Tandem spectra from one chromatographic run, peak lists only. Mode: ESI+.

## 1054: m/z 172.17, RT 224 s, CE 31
{88.19, 32}, {89.19, 56}, {125.14, 12}, {126.17, 17}, {129.45, 15}, {130.10, 100}, {135.05, 13}, {139.26, 23}, {140.07, 17}, {141.01, 24}, {143.14, 15}, {153.07, 97}, {154.08, 44}, {155.15, 47}.

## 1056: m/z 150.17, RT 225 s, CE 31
{122.17, 8}, {123.28, 6}, {130.22, 14}, {131.15, 81}, {132.09, 100}, {133.17, 13}, {150.21, 17}.

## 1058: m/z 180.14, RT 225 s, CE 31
{119.20, 6}, {121.13, 10}, {132.24, 7}, {133.15, 45}, {134.16, 53}, {135.20, 11}, {161.12, 51}, {162.25, 15}, {163.14, 100}.

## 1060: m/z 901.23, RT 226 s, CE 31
{593.07, 33}, {691.11, 26}, {700.31, 35}, {717.73, 28}, {726.40, 47}, {727.15, 45}, {735.53, 27}, {783.37, 35}, {792.16, 47}, {859.81, 56}, {860.45, 42}, {863.32, 78}, {863.99, 100}, {866.89, 35}.

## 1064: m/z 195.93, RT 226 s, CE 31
{163.94, 100}, {167.12, 4}, {177.07, 6}, {178.03, 6}, {179.13, 6}.

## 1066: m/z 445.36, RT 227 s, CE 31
{251.56, 7}, {273.52, 6}, {295.58, 6}, {428.23, 100}, {436.68, 37}.

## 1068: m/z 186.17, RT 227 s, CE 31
{110.11, 100}, {123.14, 17}, {126.22, 14}, {139.15, 22}, {140.18, 14}, {141.09, 14}, {143.14, 14}, {154.02, 13}, {157.03, 33}, {158.20, 12}, {167.12, 96}, {168.21, 53}, {169.05, 92}, {170.05, 16}.

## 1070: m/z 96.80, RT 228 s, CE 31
{55.04, 25}, {67.08, 19}, {68.50, 5}, {69.14, 73}, {79.11, 100}, {81.25, 11}.

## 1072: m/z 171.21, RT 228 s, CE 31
{72.07, 12}, {89.10, 100}.

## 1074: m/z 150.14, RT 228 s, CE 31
{107.18, 7}, {121.06, 32}, {122.12, 18}, {123.13, 78}, {130.10, 17}, {131.12, 84}, {132.08, 100}, {133.19, 28}, {150.20, 15}.

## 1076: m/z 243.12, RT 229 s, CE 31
{172.11, 100}, {173.12, 9}, {198.07, 67}, {199.19, 11}, {200.09, 81}, {201.14, 7}, {216.09, 13}, {225.99, 25}, {243.07, 13}.

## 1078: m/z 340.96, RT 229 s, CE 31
{171.14, 100}.

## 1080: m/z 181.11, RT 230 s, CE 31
{133.14, 59}, {134.14, 100}, {135.09, 21}, {148.97, 36}, {162.08, 4}, {163.11, 6}.

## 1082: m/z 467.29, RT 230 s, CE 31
{229.63, 8}, {251.63, 8}, {273.57, 12}, {295.75, 6}, {317.42, 4}, {436.79, 4}, {450.21, 100}, {458.67, 26}.

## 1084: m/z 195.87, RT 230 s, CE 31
{163.36, 10}, {164.01, 100}, {177.08, 6}, {178.11, 7}.

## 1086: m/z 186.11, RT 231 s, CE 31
{110.08, 78}, {111.15, 11}, {123.16, 11}, {125.24, 8}, {126.18, 8}, {139.06, 17}, {140.09, 9}, {149.20, 11}, {153.05, 10}, {157.16, 22}, {167.09, 100}, {168.07, 31}, {168.98, 63}, {170.10, 12}.

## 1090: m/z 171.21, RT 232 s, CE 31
{72.14, 12}, {89.08, 100}, {125.05, 6}, {152.11, 8}, {153.04, 9}.

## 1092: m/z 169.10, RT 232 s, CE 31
{123.17, 5}, {137.00, 17}, {141.20, 15}, {150.14, 100}, {151.11, 96}.

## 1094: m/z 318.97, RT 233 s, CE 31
{167.20, 11}, {245.31, 11}, {272.16, 50}, {273.17, 28}, {274.28, 12}, {277.16, 23}, {286.06, 18}, {287.14, 16}, {288.20, 11}, {299.42, 18}, {300.23, 100}, {301.24, 60}, {301.98, 17}, {304.37, 12}.

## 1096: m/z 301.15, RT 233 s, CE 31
{133.15, 44}, {134.10, 100}, {271.18, 9}.

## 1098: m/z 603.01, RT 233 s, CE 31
{272.01, 13}, {300.24, 10}, {301.06, 41}, {301.99, 100}, {303.08, 37}, {455.11, 10}, {471.11, 7}, {472.28, 8}, {572.62, 9}, {574.05, 10}, {581.32, 11}, {583.47, 8}, {585.42, 13}, {586.41, 7}.

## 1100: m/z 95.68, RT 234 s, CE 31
{63.09, 15}, {67.21, 100}, {67.91, 22}, {69.35, 6}, {77.16, 22}.

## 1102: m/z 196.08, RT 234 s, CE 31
{149.34, 10}, {150.12, 100}, {163.25, 5}, {164.00, 20}.

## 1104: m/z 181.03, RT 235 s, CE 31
{133.07, 58}, {134.11, 100}, {135.13, 20}, {148.96, 23}, {162.07, 6}, {163.11, 9}.

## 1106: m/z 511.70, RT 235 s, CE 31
{177.11, 5}, {221.03, 8}, {229.59, 9}, {243.21, 5}, {251.80, 14}, {265.04, 5}, {273.63, 18}, {295.64, 11}, {317.47, 10}, {458.74, 11}, {480.85, 14}, {493.73, 11}, {494.35, 100}, {502.72, 21}.

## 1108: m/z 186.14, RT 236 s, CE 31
{110.08, 71}, {111.17, 9}, {123.22, 16}, {126.13, 12}, {139.11, 17}, {140.14, 14}, {143.13, 9}, {151.11, 13}, {153.10, 12}, {157.27, 18}, {167.06, 100}, {168.19, 47}, {169.04, 100}, {170.04, 9}.

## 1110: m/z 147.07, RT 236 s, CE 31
{85.10, 23}, {86.18, 50}, {87.07, 6}, {100.07, 28}, {101.08, 29}, {102.17, 7}, {103.11, 6}, {105.26, 6}, {115.04, 14}, {118.19, 18}, {119.07, 11}, {128.12, 62}, {129.11, 100}, {130.17, 12}.

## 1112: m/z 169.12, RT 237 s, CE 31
{123.22, 5}, {136.94, 23}, {141.11, 18}, {150.12, 100}, {151.14, 91}.

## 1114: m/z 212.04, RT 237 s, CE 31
{149.09, 45}, {151.19, 12}, {165.09, 13}, {166.16, 17}, {167.07, 13}, {175.23, 11}, {177.23, 25}, {179.08, 26}, {180.07, 12}, {183.09, 25}, {184.06, 11}, {193.15, 76}, {193.99, 100}, {195.04, 37}.

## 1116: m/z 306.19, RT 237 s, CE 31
{201.05, 5}, {228.13, 6}, {242.15, 5}, {260.12, 9}, {288.13, 100}, {289.15, 9}.

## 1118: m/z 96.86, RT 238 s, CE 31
{55.13, 49}, {67.13, 5}, {68.17, 10}, {69.08, 100}, {79.11, 89}, {97.22, 7}.

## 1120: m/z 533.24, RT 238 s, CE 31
{177.11, 7}, {207.73, 7}, {221.08, 11}, {229.57, 16}, {251.54, 20}, {265.15, 7}, {273.63, 20}, {295.66, 12}, {317.48, 8}, {427.39, 7}, {480.75, 16}, {502.77, 17}, {515.62, 9}, {516.26, 100}.

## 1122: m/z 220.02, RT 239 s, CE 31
{126.10, 21}, {173.06, 4}, {188.14, 5}, {201.11, 18}, {202.16, 82}, {203.02, 100}, {205.13, 4}.

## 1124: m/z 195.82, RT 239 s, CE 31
{134.11, 6}, {135.14, 4}, {149.11, 6}, {150.09, 17}, {151.06, 7}, {163.17, 45}, {163.98, 100}, {167.07, 5}, {177.07, 16}, {178.06, 13}.

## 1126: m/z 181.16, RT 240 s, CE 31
{132.26, 4}, {133.19, 57}, {134.12, 100}, {135.13, 20}, {148.98, 34}, {162.04, 5}, {163.10, 12}.

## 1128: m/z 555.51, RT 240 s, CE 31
{177.09, 6}, {221.12, 12}, {229.64, 15}, {243.10, 7}, {251.75, 18}, {265.01, 7}, {273.62, 19}, {295.55, 11}, {309.23, 5}, {317.62, 11}, {493.82, 7}, {502.95, 18}, {524.87, 19}, {538.33, 100}.

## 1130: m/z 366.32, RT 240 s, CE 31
{264.20, 10}, {292.17, 6}, {293.27, 7}, {305.23, 5}, {320.26, 100}, {321.30, 22}, {322.30, 7}.

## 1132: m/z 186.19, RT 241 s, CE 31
{110.05, 76}, {111.16, 11}, {123.09, 18}, {126.17, 10}, {139.11, 15}, {140.17, 12}, {141.03, 10}, {151.08, 13}, {154.04, 14}, {157.08, 20}, {167.07, 76}, {168.27, 57}, {169.07, 100}, {170.09, 11}.

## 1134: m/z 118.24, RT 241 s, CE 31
{72.11, 100}.

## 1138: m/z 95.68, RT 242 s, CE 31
{62.91, 5}, {67.16, 100}, {68.13, 29}.

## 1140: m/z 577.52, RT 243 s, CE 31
{177.09, 10}, {221.09, 18}, {229.58, 17}, {243.13, 9}, {251.51, 26}, {265.09, 11}, {273.52, 21}, {295.37, 21}, {317.69, 10}, {339.57, 8}, {524.87, 22}, {546.87, 28}, {559.78, 20}, {560.42, 100}.

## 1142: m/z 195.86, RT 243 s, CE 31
{134.14, 5}, {150.12, 5}, {151.11, 4}, {163.24, 23}, {163.98, 100}, {177.10, 9}, {178.09, 8}.

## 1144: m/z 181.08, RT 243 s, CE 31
{132.31, 5}, {133.16, 62}, {134.13, 100}, {135.12, 20}, {149.05, 46}, {162.05, 4}, {163.08, 12}.

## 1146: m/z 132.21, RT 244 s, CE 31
{86.16, 100}.

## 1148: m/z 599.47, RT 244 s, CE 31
{207.56, 10}, {221.04, 22}, {229.59, 33}, {243.10, 13}, {251.59, 26}, {265.04, 14}, {273.67, 30}, {295.39, 22}, {317.61, 15}, {352.99, 10}, {546.95, 30}, {568.87, 29}, {582.11, 100}, {582.75, 34}.

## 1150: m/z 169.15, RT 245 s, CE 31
{123.14, 6}, {136.98, 29}, {141.14, 20}, {150.08, 94}, {151.11, 100}.

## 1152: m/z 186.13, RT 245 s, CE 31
{110.07, 75}, {111.09, 8}, {123.11, 13}, {126.11, 9}, {139.15, 15}, {140.19, 11}, {143.12, 8}, {153.07, 11}, {154.08, 9}, {157.06, 19}, {158.18, 9}, {167.08, 100}, {168.16, 42}, {169.05, 68}.

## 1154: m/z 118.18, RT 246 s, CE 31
{72.11, 100}, {91.07, 4}.

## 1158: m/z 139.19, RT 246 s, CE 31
{69.08, 100}, {83.08, 11}, {95.12, 6}, {97.09, 5}, {107.15, 5}, {121.08, 43}, {139.17, 6}.

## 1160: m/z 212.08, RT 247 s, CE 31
{178.92, 4}, {193.13, 15}, {194.34, 13}, {195.11, 100}.

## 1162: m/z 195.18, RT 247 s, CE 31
{133.32, 4}, {134.16, 100}, {135.13, 19}.

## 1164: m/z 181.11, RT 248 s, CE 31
{133.16, 56}, {134.17, 100}, {135.13, 21}, {149.03, 26}, {162.04, 4}, {163.10, 7}.

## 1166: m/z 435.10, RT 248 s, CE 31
{423.69, 100}.

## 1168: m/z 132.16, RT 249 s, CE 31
{86.12, 100}.

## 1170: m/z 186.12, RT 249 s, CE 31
{110.07, 72}, {111.11, 11}, {123.09, 13}, {126.16, 11}, {139.10, 13}, {140.12, 13}, {151.17, 8}, {153.08, 13}, {154.03, 10}, {157.08, 23}, {167.04, 100}, {168.12, 52}, {169.04, 61}, {170.10, 11}.

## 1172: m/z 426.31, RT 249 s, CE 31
{324.30, 10}, {380.32, 100}, {381.34, 24}, {382.32, 15}.

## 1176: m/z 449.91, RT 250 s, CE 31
{438.30, 100}.

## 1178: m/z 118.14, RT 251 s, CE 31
{72.11, 100}.

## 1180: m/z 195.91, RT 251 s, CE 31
{134.11, 36}, {135.11, 21}, {136.10, 5}, {149.05, 4}, {150.17, 4}, {151.06, 6}, {163.28, 29}, {163.96, 100}, {167.05, 6}, {177.08, 14}, {178.07, 13}, {179.07, 6}.

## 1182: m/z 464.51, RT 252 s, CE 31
{452.95, 100}.

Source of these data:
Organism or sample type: Rattus norvegicus
Mass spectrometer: Thermo Q Exactive Orbitrap
Material: brain tissue
Method: positive mode, reversed phase C18-PFP
This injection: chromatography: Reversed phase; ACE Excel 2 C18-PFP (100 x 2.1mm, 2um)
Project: Cocaine administration and withdrawal
